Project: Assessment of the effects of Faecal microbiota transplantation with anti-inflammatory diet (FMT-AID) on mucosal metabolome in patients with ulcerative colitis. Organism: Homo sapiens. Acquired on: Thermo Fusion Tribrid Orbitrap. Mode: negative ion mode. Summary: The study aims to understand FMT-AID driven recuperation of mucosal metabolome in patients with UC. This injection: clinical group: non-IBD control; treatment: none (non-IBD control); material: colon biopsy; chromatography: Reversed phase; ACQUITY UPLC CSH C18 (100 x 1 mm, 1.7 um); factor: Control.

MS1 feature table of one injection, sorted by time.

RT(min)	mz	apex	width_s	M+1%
7.21	90.9967	8.5e3	37	-
7.21	161.9355	6.8e3	23	-
7.21	269.2125	6.0e3	14	-
7.24	151.0260	7.6e4	11	-
7.24	216.0490	4.4e4	12	-
7.24	146.9232	3.5e4	41	-
7.24	256.9553	3.2e4	215	-
7.24	278.1149	2.2e4	7	-
7.24	205.0507	1.9e4	16	-
7.24	243.1352	1.2e4	11	-
7.24	329.0168	1.0e4	9	-
7.24	322.9045	8.4e3	146	-
7.24	401.2044	8.2e3	7	-
7.24	206.0459	6.1e3	11	-
7.27	199.0588	9.9e4	14	-
7.27	132.0746	7.3e4	21	-
7.27	495.2101	4.7e4	7	-
7.27	91.0131	4.3e4	21	-
7.27	310.1410	3.0e4	9	-
7.27	293.1145	2.9e4	7	-
7.27	261.0295	2.4e4	14	-
7.27	373.2095	1.8e4	9	-
7.27	299.1145	1.5e4	23	-
7.27	213.9939	1.4e4	20	-
7.27	275.9940	9.0e3	16	-
7.27	181.0506	8.7e3	23	-
7.27	131.0741	8.5e3	11	-
7.27	116.9425	7.3e3	73	-
7.27	224.0565	6.5e3	14	-
7.27	147.0661	6.1e3	16	-
7.30	186.0771	1.1e5	23	9
7.30	144.0454	1.0e5	18	-
7.30	460.2416	8.6e4	9	21
7.30	232.9148	1.5e4	256	-
7.30	85.0657	1.3e4	18	-
7.30	193.0142	1.3e4	46	-
7.30	96.9616	9.9e3	44	-
7.30	210.0409	9.1e3	34	-
7.30	251.0208	6.5e3	7	-
7.30	174.9295	5.9e3	11	-
7.33	142.0872	3.8e4	21	-
7.33	427.2188	2.8e4	9	-
7.33	167.0349	1.9e4	16	-
7.33	167.0210	1.7e4	9	-
7.33	216.0336	1.4e4	23	-
7.33	254.0652	1.1e4	27	-
7.33	112.9878	1.0e4	25	-
7.33	236.0930	9.0e3	16	-
7.36	229.0983	5.0e4	7	-
7.36	215.9218	1.5e4	128	-
7.36	112.9872	1.5e4	43	-
7.36	253.1195	1.2e4	7	-
7.36	210.0772	1.1e4	16	-
7.36	448.1463	1.1e4	46	-
7.36	371.0986	1.0e4	21	-
7.36	237.0770	9.7e3	32	-
7.36	189.1132	9.2e3	18	-
7.36	305.0183	8.2e3	25	-
7.36	784.1503	8.1e3	55	-
7.36	173.1183	8.0e3	108	-
7.36	455.0976	6.8e3	9	-
7.36	540.6462	6.6e3	20	-
7.36	271.0550	6.5e3	11	-
7.36	576.8641	6.3e3	34	-
7.39	203.0925	3.5e4	9	-
7.39	195.1139	3.5e4	9	-
7.39	174.0560	2.9e4	12	-
7.39	89.0255	2.0e4	37	-
7.39	302.1012	1.5e4	69	-
7.39	406.1357	1.4e4	167	-
7.39	255.1352	1.3e4	7	-
7.39	337.1195	1.1e4	7	-
7.39	89.0264	1.1e4	14	-
7.39	299.9192	8.7e3	126	-
7.39	137.0355	7.5e3	80	-
7.39	326.9039	6.2e3	121	-
7.41	436.1728	5.9e4	9	22
7.41	376.1016	1.5e4	55	-
7.41	175.0975	1.4e4	12	-
7.41	222.0773	1.0e4	16	-
7.41	453.1519	9.0e3	12	-
7.41	330.9209	8.6e3	44	-
7.41	202.9610	8.1e3	133	-
7.41	192.9934	7.6e3	36	-
7.41	145.9416	6.6e3	18	-
7.41	203.0866	6.1e3	30	-
7.44	846.3885	5.0e4	5	-
7.44	175.9594	3.6e4	315	-
7.44	143.0712	3.2e4	32	-
7.44	248.1042	3.0e4	7	-
7.44	294.9539	1.6e4	140	-
7.44	181.9917	1.1e4	71	-
7.44	287.1039	9.8e3	7	-
7.44	323.0288	9.3e3	174	-
7.44	228.0644	8.7e3	48	-
7.44	191.0197	7.3e3	12	-
7.44	178.0509	6.6e3	16	-
7.47	172.0979	1.1e5	9	-
7.47	260.0542	4.8e4	9	-
7.47	277.0443	2.5e4	9	-
7.47	279.0810	1.3e4	7	-
7.47	363.1199	8.6e3	9	-
7.47	299.9243	8.4e3	30	-
7.50	152.9784	3.8e4	292	-
7.50	275.1039	3.8e4	11	-
7.50	280.9384	2.2e4	153	-
7.50	508.8766	1.3e4	183	-
7.50	357.2146	8.7e3	16	-
7.50	373.1142	7.6e3	11	-
7.50	200.9863	7.0e3	55	-
7.50	368.8897	6.5e3	53	-
7.53	319.0956	6.1e4	14	-
7.53	91.0133	3.6e4	7	-
7.53	322.1145	3.0e4	208	-
7.53	205.1082	2.5e4	11	-
7.53	231.0874	1.6e4	7	-
7.53	223.1089	9.8e3	25	-
7.53	240.0807	5.9e3	12	-
7.56	321.0926	1.8e4	16	-
7.56	346.1145	1.8e4	12	-
7.56	180.0666	1.8e4	12	-
7.56	300.1931	1.7e4	11	-
7.56	273.1247	1.0e4	7	-
7.56	373.1506	1.0e4	9	-
7.56	237.0617	8.6e3	59	-
7.56	257.1144	8.6e3	23	-
7.56	219.9312	7.7e3	16	-
7.56	118.0508	7.3e3	12	-
7.56	172.0615	7.0e3	21	-
7.56	174.9605	6.9e3	25	-
7.56	104.9288	6.6e3	14	-
7.59	247.1188	1.1e5	9	-
7.59	231.0776	8.7e4	9	-
7.59	230.9559	6.7e4	238	-
7.59	233.0432	6.4e4	7	-
7.59	209.0456	4.7e4	9	-
7.59	147.0450	3.7e4	11	-
7.59	514.2996	3.6e4	9	-
7.59	250.0334	2.6e4	7	-
7.59	177.0556	1.2e4	44	-
7.59	197.0431	1.2e4	85	-
7.59	119.0501	8.0e3	9	-
7.59	162.0488	7.4e3	9	-
7.59	90.9081	5.8e3	25	-
7.62	359.1251	6.6e4	7	17
7.62	345.1557	4.5e4	9	-
7.62	229.0984	4.4e4	12	-
7.62	341.0849	4.4e4	52	-
7.62	188.0717	2.9e4	7	-
7.62	195.1139	2.8e4	9	-
7.62	616.3314	2.8e4	9	-
7.62	175.0400	1.4e4	11	-
7.62	272.0542	1.4e4	7	-
7.62	216.0878	7.5e3	12	-
7.62	267.0724	7.0e3	20	-
7.65	297.1345	1.5e4	12	-
7.65	228.9941	1.2e4	57	-
7.65	257.0933	1.1e4	30	-
7.65	306.9192	9.7e3	57	-
7.65	275.1138	8.6e3	7	-
7.65	218.9634	7.6e3	57	-
7.68	199.0976	7.5e4	14	12
7.68	283.1189	6.9e4	16	18
7.68	90.9939	4.0e4	28	-
7.68	172.0403	3.1e4	16	-
7.68	515.2712	2.4e4	9	-
7.68	242.1036	1.5e4	7	-
7.68	213.0755	9.5e3	9	-
7.68	269.2124	9.0e3	21	-
7.68	139.0399	7.5e3	32	-
7.71	145.0869	1.1e5	9	-
7.71	220.0616	2.1e4	30	-
7.71	182.9886	2.1e4	57	-
7.71	245.0933	1.8e4	9	-
7.71	89.0149	1.4e4	76	-
7.71	613.6753	1.1e4	133	-
7.71	236.0929	1.0e4	9	-
7.71	270.9710	8.7e3	18	-
7.71	254.0543	8.2e3	18	-
7.71	194.0822	8.1e3	18	-
7.71	163.0612	7.1e3	9	-
7.71	179.0713	6.2e3	7	-
7.74	247.0824	9.1e4	7	-
7.74	179.0349	6.5e4	53	-
7.74	251.0538	4.9e4	7	-
7.74	157.0505	4.5e4	27	-
7.74	139.0763	2.8e4	11	-
7.74	91.0015	2.7e4	11	-
7.74	193.0870	2.6e4	9	-
7.74	184.0979	1.8e4	27	-
7.74	320.1352	1.4e4	11	-
7.74	264.0879	1.3e4	46	-
7.74	230.1035	1.0e4	21	-
7.74	212.0928	9.7e3	18	-
7.74	176.0716	8.4e3	20	-
7.74	203.9949	7.7e3	12	-
7.77	284.0790	3.1e4	11	-
7.77	338.1723	2.7e4	9	-
7.77	358.1985	2.4e4	16	-
7.77	135.0450	1.7e4	155	-
